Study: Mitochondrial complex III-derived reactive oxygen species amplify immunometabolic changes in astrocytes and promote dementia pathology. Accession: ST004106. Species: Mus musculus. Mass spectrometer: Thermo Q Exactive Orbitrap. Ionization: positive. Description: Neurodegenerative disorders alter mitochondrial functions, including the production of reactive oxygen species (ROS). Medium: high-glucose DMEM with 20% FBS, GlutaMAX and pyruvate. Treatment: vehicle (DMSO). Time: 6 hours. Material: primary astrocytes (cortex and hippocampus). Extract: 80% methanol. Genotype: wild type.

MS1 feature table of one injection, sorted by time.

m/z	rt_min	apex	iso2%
127.039	8.99	4.2e4	-
304.087	9.01	4.0e5	14
217.154	9.01	3.3e5	-
223.107	9.01	2.6e5	-
406.095	9.01	1.2e5	-
222.054	9.01	1.2e5	-
391.101	9.01	1.1e5	-
185.045	9.01	1.0e5	-
650.157	9.01	9.3e4	-
116.143	9.01	8.5e4	-
326.056	9.01	6.6e4	-
589.664	9.01	5.8e4	-
486.093	9.01	5.6e4	-
530.102	9.01	5.0e4	-
278.035	9.01	4.8e4	-
143.035	9.01	4.4e4	-
437.079	9.01	4.3e4	-
323.082	9.01	4.1e4	-
373.321	9.01	4.1e4	-
146.019	9.01	4.1e4	-
202.038	9.01	3.9e4	-
485.115	9.01	3.9e4	-
140.002	9.01	3.8e4	-
267.107	9.03	2.8e5	-
173.092	9.03	1.9e5	-
162.076	9.03	1.7e5	-
266.120	9.03	1.3e5	-
386.077	9.03	1.0e5	-
293.071	9.03	6.4e4	-
266.108	9.03	5.3e4	-
227.076	9.03	5.2e4	-
267.127	9.05	1.6e5	-
206.102	9.05	9.9e4	-
277.089	9.05	5.6e4	-
389.058	9.05	4.9e4	-
391.037	9.05	4.2e4	-
148.047	9.05	3.8e4	-
227.069	9.07	3.6e5	-
244.094	9.07	7.1e4	-
236.038	9.07	6.8e4	-
407.077	9.07	6.0e4	-
123.079	9.07	5.0e4	-
95.044	9.07	4.6e4	-
334.571	9.07	4.5e4	-
265.096	9.07	4.2e4	-
392.033	9.07	4.0e4	-
82.997	9.09	8.8e4	-
156.102	9.09	7.0e4	-
219.026	9.09	5.0e4	-
407.051	9.09	4.4e4	-
143.018	9.09	3.9e4	-
122.081	9.11	1.1e5	-
161.092	9.11	9.3e4	-
367.046	9.11	6.7e4	-
325.132	9.11	5.4e4	-
299.117	9.11	4.7e4	-
177.087	9.13	1.0e5	-
357.212	9.13	8.1e4	-
118.081	9.13	4.2e4	-
206.085	9.13	4.0e4	-
244.129	9.15	5.7e4	-
124.076	9.15	5.3e4	-
361.083	9.17	1.6e5	-
445.053	9.17	5.0e4	-
157.061	9.19	1.4e5	-
350.018	9.19	5.4e4	-
126.102	9.19	4.5e4	-
313.000	9.19	4.5e4	-
176.139	9.21	3.8e5	-
225.039	9.21	1.1e5	-
306.028	9.21	1.0e5	-
165.061	9.21	5.3e4	-
152.037	9.21	4.2e4	-
311.020	9.23	9.2e4	-
118.090	9.23	8.8e4	-
227.087	9.23	5.9e4	-
249.069	9.23	4.6e4	-
389.015	9.23	4.2e4	-
146.980	9.26	2.2e5	-
241.041	9.26	5.4e4	-
171.089	9.26	5.2e4	-
199.041	9.26	5.2e4	-
224.112	9.26	4.9e4	-
386.129	9.26	4.6e4	-
304.050	9.28	8.4e4	-
263.023	9.28	7.1e4	-
100.112	9.28	6.4e4	-
87.044	9.28	5.7e4	-
194.048	9.28	4.9e4	-
119.083	9.28	4.6e4	-
121.068	9.28	4.2e4	-
157.097	9.28	3.9e4	-
282.068	9.30	3.3e5	16
197.089	9.30	2.0e5	-
132.065	9.30	1.8e5	-
128.107	9.30	5.7e4	-
111.092	9.30	5.3e4	-
345.026	9.30	5.0e4	-
117.066	9.30	5.0e4	-
129.102	9.30	3.8e4	-
363.099	9.32	4.0e5	14
309.041	9.32	2.2e5	-
210.100	9.32	1.8e5	-
165.043	9.32	9.2e4	-
203.102	9.32	5.2e4	-
120.055	9.32	4.9e4	-
247.078	9.32	4.4e4	-
102.066	9.32	4.1e4	-
147.076	9.34	3.3e5	-
165.058	9.34	1.1e5	-
118.090	9.34	9.5e4	-
349.047	9.34	7.4e4	-
469.124	9.34	5.9e4	-
347.067	9.34	5.8e4	-
303.032	9.34	5.0e4	-
200.103	9.34	4.7e4	-
201.087	9.36	2.2e5	-
300.104	9.36	1.7e5	-
385.081	9.36	1.4e5	-
130.050	9.36	1.4e5	-
219.110	9.36	7.8e4	-
471.104	9.36	7.3e4	-
322.085	9.36	7.0e4	-
262.077	9.36	6.8e4	-
203.015	9.36	6.7e4	-
444.143	9.36	6.6e4	-
409.103	9.36	6.2e4	-
409.116	9.36	5.7e4	-
330.051	9.36	5.4e4	-
169.133	9.36	4.9e4	-
407.135	9.36	4.3e4	-
284.135	9.36	4.0e4	-
387.134	9.38	2.9e5	14
422.161	9.38	1.8e5	-
256.069	9.38	1.1e5	-
351.026	9.38	7.5e4	-
328.072	9.38	7.2e4	-
221.042	9.38	5.9e4	-
385.068	9.38	3.9e4	-
127.050	9.40	3.0e5	-
165.045	9.40	1.1e5	-
493.073	9.40	7.4e4	-
429.070	9.40	6.6e4	-
369.061	9.40	6.3e4	-
155.081	9.40	5.7e4	-
118.083	9.40	5.3e4	-
447.069	9.40	4.8e4	-
103.086	9.44	2.8e5	-
189.087	9.44	4.4e4	-
457.111	9.46	6.7e4	-
369.049	9.46	6.6e4	-
247.004	9.51	2.2e5	17
329.006	9.51	6.9e4	-
128.953	9.51	5.8e4	-
112.076	9.51	5.3e4	-
126.066	9.51	5.2e4	-
177.087	9.51	4.4e4	-
154.044	9.55	2.0e5	-
129.066	9.55	1.5e5	-
276.144	9.55	1.4e5	-
361.084	9.55	1.1e5	-
116.107	9.55	1.0e5	-
159.076	9.55	6.7e4	-
367.033	9.55	6.4e4	-
183.043	9.55	5.2e4	-
427.054	9.57	8.8e4	26
487.062	9.57	4.3e4	-
307.012	9.57	3.8e4	-
247.140	9.59	3.7e5	-
233.063	9.59	3.5e5	-
225.021	9.59	1.7e5	-
328.036	9.59	6.6e4	-
174.087	9.59	6.2e4	-
450.057	9.59	5.9e4	-
165.001	9.59	5.5e4	-
141.066	9.59	5.1e4	-
409.031	9.59	4.4e4	-
786.163	9.59	4.3e4	-
386.078	9.61	8.1e4	-
145.097	9.61	4.9e4	-
345.051	9.61	4.8e4	-
149.100	9.61	4.6e4	-
344.133	9.61	4.4e4	-
166.107	9.61	4.2e4	-
260.171	9.61	4.1e4	-
125.107	9.61	3.9e4	-
188.035	9.63	1.7e5	-
266.036	9.63	1.6e5	33
390.036	9.63	1.3e5	-
239.139	9.63	7.3e4	-
261.121	9.63	6.5e4	-
393.117	9.63	5.4e4	-
368.086	9.63	5.1e4	-
407.052	9.63	4.9e4	-
204.048	9.63	4.6e4	-
322.999	9.63	4.4e4	-
388.057	9.65	1.8e5	27
273.108	9.65	1.7e5	-
304.557	9.65	1.6e5	-
219.026	9.65	1.4e5	-
326.057	9.65	1.3e5	-
405.072	9.65	1.2e5	-
198.089	9.65	1.0e5	-
467.073	9.65	1.0e5	-
88.076	9.65	9.4e4	-
301.017	9.65	9.1e4	-
143.018	9.65	8.8e4	-
335.056	9.65	7.7e4	-
202.068	9.65	7.3e4	-
465.093	9.65	6.6e4	-
468.074	9.65	5.6e4	-
342.043	9.65	5.6e4	-
204.123	9.65	5.5e4	-
193.064	9.65	4.9e4	-
158.165	9.65	4.4e4	-
401.214	9.65	4.2e4	-
99.075	9.65	4.2e4	-
448.078	9.65	3.9e4	-
383.103	9.67	4.5e5	-
223.553	9.67	3.0e5	-
323.082	9.67	2.9e5	-
307.026	9.67	2.6e5	-
406.131	9.67	2.6e5	-
294.070	9.67	2.4e5	-
304.056	9.67	2.4e5	-
190.107	9.67	2.2e5	-
244.066	9.67	2.1e5	-
443.124	9.67	1.9e5	24
394.088	9.67	1.8e5	-
280.043	9.67	1.8e5	-
394.588	9.67	1.7e5	-
407.075	9.67	1.6e5	-
342.060	9.67	8.6e4	-
282.040	9.67	8.1e4	-
224.551	9.67	7.6e4	-
353.044	9.67	7.2e4	-
481.080	9.67	7.0e4	-
90.091	9.67	5.7e4	-
185.114	9.67	5.2e4	-
160.097	9.67	4.5e4	-
282.087	9.69	4.3e5	-
390.105	9.69	3.2e5	-
180.086	9.69	3.2e5	-
250.051	9.69	3.0e5	-
233.082	9.69	1.8e5	-
216.066	9.69	1.5e5	-
419.080	9.69	9.2e4	-
406.072	9.69	5.4e4	-
140.082	9.69	4.9e4	-
213.567	9.69	4.4e4	-
276.191	9.71	4.3e5	-
212.568	9.71	4.1e5	-
342.575	9.71	3.4e5	-
175.119	9.71	2.4e5	-
383.115	9.71	2.1e5	-
201.560	9.71	1.4e5	-
147.113	9.71	1.4e5	-
228.565	9.71	1.0e5	-
182.569	9.71	8.3e4	-
542.133	9.71	8.1e4	-
209.052	9.71	8.0e4	-
393.297	9.71	7.5e4	-
354.128	9.71	7.2e4	-
260.585	9.71	4.9e4	-
343.075	9.73	4.4e5	-
251.088	9.73	3.9e5	-
231.573	9.73	3.5e5	-
335.094	9.73	3.1e5	-
254.399	9.73	2.2e5	-
242.558	9.73	2.1e5	-
350.101	9.73	2.0e5	-
222.565	9.73	2.0e5	-
264.118	9.73	1.9e5	-
207.081	9.73	1.9e5	-
467.145	9.73	1.8e5	-
162.076	9.73	1.7e5	-
205.118	9.73	1.7e5	-
496.119	9.73	1.6e5	-
255.065	9.73	1.5e5	-
202.052	9.73	1.4e5	-
344.076	9.73	1.4e5	-
373.576	9.73	1.4e5	-
311.577	9.73	1.3e5	-
231.583	9.73	1.3e5	-
381.095	9.73	1.2e5	-
223.066	9.73	1.0e5	-
194.084	9.73	9.1e4	-
782.567	9.73	8.3e4	-
140.068	9.73	7.4e4	-
521.165	9.73	7.3e4	-
307.089	9.73	7.2e4	-
523.138	9.73	6.3e4	-
386.146	9.73	6.0e4	-
275.103	9.73	5.9e4	-
370.111	9.75	4.5e5	-
203.139	9.75	4.1e5	-
133.074	9.75	3.1e5	-
332.589	9.75	2.9e5	-
329.067	9.75	2.8e5	-
213.098	9.75	2.7e5	-
219.134	9.75	2.1e5	-
296.104	9.75	2.1e5	-
170.062	9.75	1.7e5	-
246.087	9.75	1.4e5	-
241.129	9.75	1.4e5	-
221.570	9.75	1.3e5	-
316.055	9.75	1.1e5	-
161.056	9.75	1.1e5	-
98.983	9.75	8.5e4	-
440.134	9.77	4.7e5	-
426.625	9.77	4.0e5	-
70.021	9.77	3.1e5	-
362.083	9.77	2.9e5	-
342.097	9.77	2.7e5	-
374.638	9.77	2.6e5	-
86.060	9.77	2.4e5	-
286.139	9.77	2.3e5	-
648.203	9.77	1.5e5	-
332.145	9.77	1.4e5	-
381.596	9.77	1.3e5	-
460.141	9.77	1.2e5	-
382.095	9.77	1.1e5	-
715.222	9.77	1.0e5	-
165.113	9.77	1.0e5	-
283.109	9.77	8.9e4	-
600.177	9.79	3.9e5	-
341.102	9.79	3.3e5	-
277.083	9.79	3.0e5	-
86.096	9.79	2.6e5	-
586.669	9.79	2.5e5	-
573.158	9.79	2.4e5	57
832.259	9.79	2.1e5	-
410.631	9.79	1.4e5	-
498.115	9.79	1.2e5	-
206.573	9.79	5.6e4	-
568.683	9.81	4.6e5	-
597.202	9.81	4.2e5	-
365.780	9.81	3.3e5	-
520.163	9.81	2.7e5	-
486.220	9.81	2.7e5	-
446.158	9.81	2.3e5	-
373.770	9.81	2.0e5	-
114.055	9.81	2.0e5	-
308.217	9.81	1.9e5	-
221.010	9.81	1.4e5	-
71.071	9.81	7.7e4	-
469.197	9.81	7.5e4	-
280.071	9.83	3.0e5	-
530.190	9.83	2.5e5	-
620.722	9.83	2.5e5	-
451.480	9.83	2.4e5	-
98.983	9.83	2.3e5	-
555.675	9.83	2.1e5	-
548.167	9.83	2.1e5	-
71.072	9.83	1.8e5	-
670.238	9.83	7.4e4	-
99.410	9.83	6.2e4	-
110.060	9.83	5.2e4	-
361.209	9.85	5.0e5	-
336.087	9.85	4.9e5	-
537.697	9.85	4.5e5	-
697.235	9.85	4.2e5	-
474.665	9.85	3.5e5	-
503.189	9.85	3.3e5	-
405.634	9.85	3.3e5	-
444.158	9.85	3.1e5	-
586.171	9.85	3.0e5	-
72.804	9.85	2.7e5	-
854.304	9.85	2.5e5	-
556.173	9.85	2.4e5	-
72.747	9.85	2.3e5	-
301.093	9.85	1.8e5	-
465.183	9.85	1.6e5	-
221.012	9.85	1.5e5	-
72.803	9.85	8.2e4	-
89.271	9.85	5.4e4	-
602.716	9.87	4.9e5	-
72.748	9.87	4.5e5	-
146.165	9.87	3.6e5	-
830.260	9.87	3.3e5	-
696.732	9.87	2.9e5	-
911.850	9.87	2.9e5	-
660.744	9.87	2.1e5	-
794.797	9.87	2.1e5	-
857.278	9.87	2.0e5	-
131.547	9.87	1.7e5	-
658.741	9.87	1.6e5	-
444.491	9.87	8.2e4	-
925.343	9.89	3.6e5	26
668.238	9.89	3.5e5	-
534.185	9.89	3.0e5	-
284.106	9.89	2.9e5	-
620.221	9.89	2.7e5	-
631.741	9.89	2.7e5	-
603.715	9.89	2.6e5	-
537.236	9.89	2.2e5	-
683.727	9.89	2.1e5	-
86.096	9.89	2.0e5	-
714.724	9.89	1.9e5	-
545.181	9.89	1.4e5	-
